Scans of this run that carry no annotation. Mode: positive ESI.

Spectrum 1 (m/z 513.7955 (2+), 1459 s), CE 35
235.1844 , 5
384.1414 , 4
445.5263 , 25
447.4387 , 41
456.3569 , 58
456.9852 , 21
495.2899 , 4
496.4651 , 5
505.0690 , 100
542.3560 , 7
599.8429 , 4
636.6142 , 7
677.6644 , 4
774.8605 , 5
792.8521 , 5
889.7744 , 7

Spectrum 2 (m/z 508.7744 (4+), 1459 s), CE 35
232.1871 , 12
475.4749 , 9
491.7289 , 6
500.8383 , 9
563.8787 , 5
591.5717 , 4
592.4139 , 4
595.5317 , 46
601.2260 , 100
601.9235 , 31
635.5895 , 24
649.2869 , 6
657.7293 , 6
836.9252 , 4
837.5864 , 6
1809.8831 , 43
1850.0330 , 4
1858.9891 , 6
1877.4259 , 10
1904.4944 , 5
1917.8235 , 4
1927.9905 , 4
1934.2981 , 14
1944.7775 , 6
1946.4817 , 10
1957.7151 , 8
1966.0159 , 3
1972.1536 , 7
1972.9944 , 20
1975.9700 , 6
1977.9617 , 13
1981.6857 , 6
1985.2528 , 4
1993.0033 , 4
1994.0789 , 31
1997.4274 , 9

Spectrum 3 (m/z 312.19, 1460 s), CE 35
169.0388 , 14
197.0014 , 100
213.1475 , 32

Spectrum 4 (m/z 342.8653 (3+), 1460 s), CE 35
115.9229 , 3
388.0708 , 4
445.4006 , 6
447.3336 , 16
448.0730 , 13
456.5325 , 100
457.3982 , 9

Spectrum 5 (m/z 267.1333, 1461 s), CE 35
120.0290 , 20
249.1221 , 100

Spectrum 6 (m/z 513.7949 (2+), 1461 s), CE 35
235.3028 , 4
387.8499 , 9
433.6438 , 4
442.9614 , 3
445.5715 , 35
447.6062 , 43
456.5128 , 100
458.2880 , 3
480.4147 , 9
496.4022 , 16
497.2225 , 3
505.0538 , 96
536.6415 , 5
703.0599 , 3
774.6340 , 6
792.6235 , 7

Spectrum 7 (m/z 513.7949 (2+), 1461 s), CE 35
235.1389 , 8
299.1788 , 5
349.3004 , 5
388.2642 , 13
388.9512 , 8
400.8747 , 4
445.4149 , 36
446.1698 , 4
447.5764 , 52
449.6620 , 4
456.6090 , 100
457.4270 , 11
465.3265 , 4
492.0378 , 6
504.8814 , 81
505.6287 , 38
506.5247 , 6
548.5468 , 5
595.2585 , 4
613.3237 , 4
677.2808 , 5
711.9732 , 4
724.5967 , 4
774.7617 , 4
792.6283 , 15
794.7197 , 4
889.3936 , 10

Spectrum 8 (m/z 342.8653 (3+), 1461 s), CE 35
445.5667 , 6
447.6841 , 26
448.5362 , 5
456.6012 , 100
457.5441 , 9

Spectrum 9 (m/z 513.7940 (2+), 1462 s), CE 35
258.2020 , 3
281.4495 , 5
378.3284 , 10
445.3206 , 18
445.9536 , 28
447.5630 , 78
456.3680 , 80
456.9686 , 22
465.5928 , 4
496.5859 , 8
504.8144 , 100
505.5355 , 66
590.6830 , 5
742.3170 , 6
792.4008 , 3
793.7031 , 3
866.5998 , 4
894.7541 , 5
912.6289 , 4
1007.6475 , 10

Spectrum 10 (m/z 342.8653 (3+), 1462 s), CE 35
115.9483 , 4
445.6355 , 8
447.5764 , 23
448.4767 , 4
456.5499 , 100
457.4860 , 12

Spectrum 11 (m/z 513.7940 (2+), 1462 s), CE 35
235.1242 , 3
387.9697 , 9
445.6100 , 33
447.5870 , 36
448.4866 , 5
456.5390 , 100
457.3830 , 4
505.0656 , 99
505.9392 , 6
595.5922 , 3
641.0903 , 3
677.5708 , 5
774.5213 , 6
792.5488 , 7
793.5009 , 5
889.4749 , 5
911.3925 , 3

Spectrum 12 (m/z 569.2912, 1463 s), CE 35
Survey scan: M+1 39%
197.0103 , 4
276.3315 , 3
356.4323 , 5
373.2505 , 100
374.3172 , 13
405.1896 , 4
422.3453 , 16
423.2222 , 4
436.1380 , 6
441.2807 , 5
470.3223 , 76
471.3551 , 30
496.6691 , 3
538.6657 , 7
551.0406 , 5
552.4366 , 19

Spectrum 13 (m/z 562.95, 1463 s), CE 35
296.1987 , 7
300.9876 , 9
316.2529 , 6
351.8137 , 6
376.2952 , 7
405.0712 , 6
420.1918 , 10
426.1249 , 8
429.1586 , 12
442.3480 , 5
457.1864 , 7
463.2222 , 9
463.9679 , 4
466.2800 , 5
477.5801 , 15
481.2928 , 3
509.9559 , 5
514.1586 , 61
516.1263 , 25
518.2299 , 18
525.6357 , 100
527.3890 , 7
534.2534 , 30
538.4262 , 13
544.0893 , 42
545.7987 , 3
551.0560 , 26
553.5556 , 48

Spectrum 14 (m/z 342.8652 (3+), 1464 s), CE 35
115.9853 , 6
387.9724 , 6
445.5035 , 13
447.2762 , 22
447.9927 , 25
456.3787 , 100
456.9930 , 83
457.8610 , 6
774.5373 , 4

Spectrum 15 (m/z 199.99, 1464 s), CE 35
126.0897 , 3
153.1944 , 3
154.1155 , 3
158.8704 , 100
181.1275 , 5
182.0692 , 13

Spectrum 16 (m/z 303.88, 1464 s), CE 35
171.0251 , 7
218.8831 , 4
228.2760 , 4
229.0112 , 18
257.2223 , 3
262.8636 , 100
280.7125 , 26
285.2476 , 10
286.1711 , 8

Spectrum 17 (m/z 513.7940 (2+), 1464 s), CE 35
235.1487 , 5
438.9531 , 4
445.3392 , 19
446.0635 , 8
447.5295 , 37
448.5788 , 5
456.5275 , 91
457.4489 , 12
505.1744 , 100
774.4517 , 3
792.3862 , 4

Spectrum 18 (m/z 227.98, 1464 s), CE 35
115.1122 , 4
186.8936 , 100
210.1006 , 7
211.1154 , 5
218.7892 , 4

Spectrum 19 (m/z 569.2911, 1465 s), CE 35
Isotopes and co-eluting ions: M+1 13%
197.1387 , 4
226.0689 , 9
355.3764 , 3
373.2233 , 76
417.0924 , 4
422.3413 , 8
470.2637 , 100
551.1415 , 13
554.3187 , 4
557.4367 , 14

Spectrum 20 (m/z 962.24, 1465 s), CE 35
380.6604 , 100
508.9197 , 30

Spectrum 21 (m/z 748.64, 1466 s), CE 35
239.9451 , 11
294.9710 , 8
388.0648 , 45
398.7531 , 7
415.1268 , 53
466.0743 , 8
476.1440 , 39
607.7357 , 43
619.4057 , 12
657.0665 , 100
660.8568 , 22
687.2577 , 100
726.9195 , 41
730.5059 , 41
731.7049 , 9
739.4726 , 66

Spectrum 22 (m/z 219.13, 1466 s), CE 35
132.0278 , 43
173.0015 , 67
201.0465 , 100

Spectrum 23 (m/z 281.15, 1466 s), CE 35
136.0540 , 15
182.0902 , 100
235.1796 , 14
263.2209 , 21
264.1036 , 19
264.9839 , 4
267.1295 , 3
271.9088 , 9

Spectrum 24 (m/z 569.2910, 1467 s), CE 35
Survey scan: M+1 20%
226.0486 , 11
356.0851 , 4
373.3083 , 70
394.2069 , 4
422.2617 , 10
470.3354 , 100
513.7984 , 7
533.4151 , 8
550.5477 , 4
551.5640 , 16
557.0283 , 12
560.0717 , 5

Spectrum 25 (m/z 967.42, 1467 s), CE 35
591.4258 , 8
635.0571 , 57
667.9213 , 17
749.4651 , 58
784.5657 , 47
847.3534 , 100
861.4940 , 16
863.3372 , 88
868.6177 , 18
869.7528 , 31
884.6288 , 74
931.3129 , 27
937.1647 , 15

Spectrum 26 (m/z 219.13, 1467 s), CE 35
132.0327 , 35
172.9858 , 64
201.0419 , 100

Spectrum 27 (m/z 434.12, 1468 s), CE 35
126.8381 , 3
162.0049 , 11
178.9448 , 44
190.9774 , 10
200.2209 , 5
216.1091 , 10
219.0429 , 12
243.0895 , 8
262.8948 , 5
273.8256 , 6
287.1570 , 10
297.0425 , 4
303.2488 , 10
305.1228 , 100
308.1661 , 97
327.8599 , 15
338.2458 , 5
341.2494 , 9
353.8316 , 4
359.2037 , 12
360.2799 , 11
370.3529 , 9
379.7642 , 9
386.0399 , 4
396.7969 , 21
398.2003 , 18
403.9937 , 8
411.8857 , 12
415.3149 , 43
416.3139 , 10
417.8935 , 13
419.8008 , 6
421.7981 , 16
423.1384 , 12
424.8672 , 50
428.7400 , 3

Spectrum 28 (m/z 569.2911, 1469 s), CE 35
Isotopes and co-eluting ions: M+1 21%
226.1303 , 9
258.0294 , 5
323.2684 , 3
373.2371 , 53
422.1852 , 10
470.2687 , 100
509.3879 , 6
519.2363 , 4
550.6478 , 4
551.4434 , 5
552.4937 , 5
557.3757 , 6
559.9150 , 4

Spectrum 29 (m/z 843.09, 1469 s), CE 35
363.2103 , 22
424.2401 , 13
428.2932 , 23
574.9559 , 11
659.9973 , 29
673.1874 , 21
678.0258 , 21
690.6748 , 16
767.7667 , 38
778.6540 , 26
784.8433 , 49
824.7747 , 100
826.7330 , 23
834.1846 , 9

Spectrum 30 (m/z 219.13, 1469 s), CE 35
131.9325 , 38
173.0882 , 74
201.1265 , 100

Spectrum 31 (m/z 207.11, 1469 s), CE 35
133.0149 , 41
151.1573 , 100
161.1352 , 69
189.0588 , 14

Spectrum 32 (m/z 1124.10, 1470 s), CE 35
586.9312 , 100
788.6531 , 95
896.9921 , 72
1025.6311 , 69
1060.8917 , 56
1083.5293 , 82

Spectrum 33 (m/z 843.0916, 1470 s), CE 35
414.4275 , 4
538.6852 , 7
596.4171 , 10
601.2094 , 10
632.4898 , 45
700.9284 , 5
709.7123 , 24
745.1456 , 25
765.0798 , 22
774.4760 , 15
777.0410 , 29
781.4627 , 25
785.8262 , 100
794.0005 , 28
811.9000 , 54
822.0138 , 51
824.5298 , 58

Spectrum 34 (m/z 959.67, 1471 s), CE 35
942.0825 , 100

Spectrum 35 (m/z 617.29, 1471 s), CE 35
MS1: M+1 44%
225.8836 , 35
243.2044 , 28
245.0083 , 29
246.0852 , 31
339.2083 , 70
356.0522 , 43
369.0840 , 14
375.1597 , 8
454.1576 , 24
467.2106 , 22
471.1939 , 100
571.3791 , 29
583.6055 , 6
590.0297 , 100
600.2610 , 62

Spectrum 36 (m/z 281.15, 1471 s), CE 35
120.0326 , 13
135.9879 , 27
182.0731 , 100
235.0925 , 14
245.2224 , 5
252.8394 , 6
263.0063 , 20
264.0205 , 19

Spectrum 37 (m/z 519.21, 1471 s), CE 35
201.1835 , 6
253.1199 , 21
272.9943 , 4
282.1364 , 42
288.3007 , 42
289.2110 , 17
299.2167 , 13
324.3687 , 13
327.2560 , 11
364.1931 , 27
371.2764 , 18
373.0419 , 51
380.4604 , 38
402.9368 , 11
413.1190 , 20
414.1964 , 6
415.3538 , 77
416.9495 , 17
421.4667 , 8
430.1288 , 22
444.1347 , 7
446.8597 , 29
475.0822 , 14
484.2866 , 39
491.4513 , 54
495.5975 , 28
496.3910 , 47
497.1375 , 14
501.0754 , 51
501.7111 , 6
502.5703 , 22
505.2486 , 16
509.5665 , 81
510.4304 , 100

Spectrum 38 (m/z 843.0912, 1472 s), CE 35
660.1758 , 100

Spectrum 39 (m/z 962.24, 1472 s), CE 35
654.3291 , 83
685.6478 , 70
821.8015 , 100
850.2023 , 44
880.4283 , 30

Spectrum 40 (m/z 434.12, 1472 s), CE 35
162.0091 , 5
173.0742 , 5
178.9091 , 48
191.1388 , 19
193.8743 , 5
216.1026 , 3
243.1306 , 5
263.1767 , 10
269.1267 , 6
305.1700 , 65
306.7496 , 4
308.1224 , 100
310.1265 , 4
314.3913 , 3
340.2229 , 12
341.2189 , 9
345.7601 , 5
358.2017 , 5
359.2487 , 7
394.9845 , 4
396.1548 , 6
397.0546 , 7
398.1841 , 15
401.4072 , 5
405.0629 , 5
415.2368 , 31
416.0874 , 22
422.1620 , 7
422.9693 , 6
424.7936 , 8
426.1136 , 7

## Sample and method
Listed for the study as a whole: food metagenome, blank sample
Instrument: LTQ-FT (Thermo Fisher Scientific)
This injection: food: Pork hum; organism: food metagenome
Data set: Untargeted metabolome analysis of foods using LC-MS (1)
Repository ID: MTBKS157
